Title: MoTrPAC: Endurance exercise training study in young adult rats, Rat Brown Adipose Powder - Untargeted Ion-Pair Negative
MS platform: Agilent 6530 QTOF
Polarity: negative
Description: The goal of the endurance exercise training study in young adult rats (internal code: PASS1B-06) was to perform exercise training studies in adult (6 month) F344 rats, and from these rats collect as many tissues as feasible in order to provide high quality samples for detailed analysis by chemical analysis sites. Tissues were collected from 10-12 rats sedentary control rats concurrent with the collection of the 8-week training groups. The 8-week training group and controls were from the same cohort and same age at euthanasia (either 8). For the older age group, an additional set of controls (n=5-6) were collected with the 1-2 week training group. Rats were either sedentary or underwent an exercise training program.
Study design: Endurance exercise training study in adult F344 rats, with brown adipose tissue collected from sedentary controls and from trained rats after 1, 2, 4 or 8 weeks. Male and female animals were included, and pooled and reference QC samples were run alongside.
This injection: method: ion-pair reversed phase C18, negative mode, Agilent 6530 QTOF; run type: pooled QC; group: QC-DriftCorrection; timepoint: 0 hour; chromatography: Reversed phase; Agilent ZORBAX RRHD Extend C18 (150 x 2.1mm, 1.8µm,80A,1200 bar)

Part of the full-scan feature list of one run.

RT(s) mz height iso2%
12 492.952 2.3e3 -
16 362.293 2.3e3 -
17 652.914 2.1e3 -
19 119.036 2.8e3 -
19 616.932 2.1e3 -
20 87.046 2.3e3 -
24 698.935 1.9e3 -
26 492.948 2.6e3 -
26 618.920 2.0e3 -
27 658.937 2.3e3 -
27 370.918 2.0e3 -
28 552.886 2.6e3 -
28 232.976 2.5e3 -
28 596.953 2.0e3 -
32 450.921 2.5e3 -
33 412.934 1.9e3 -
33 634.884 1.9e3 -
41 545.008 2.3e3 -
42 610.906 2.4e3 -
42 514.953 2.0e3 -
42 370.919 1.9e3 -
44 698.935 2.1e3 -
49 634.909 1.9e3 -
50 616.928 2.8e3 -
50 694.905 2.2e3 -
50 552.897 2.1e3 -
50 578.930 2.0e3 -
51 452.916 2.9e3 -
52 318.975 2.6e3 -
55 458.969 2.0e3 -
56 540.969 3.3e3 -
57 470.884 1.9e3 -
59 662.981 4.2e3 -
60 520.972 4.2e3 -
61 858.917 3.1e3 -
62 569.023 8.5e3 -
63 840.966 1.0e4 -
63 660.982 9.8e3 -
63 1100.956 9.0e3 -
63 758.960 8.2e3 -
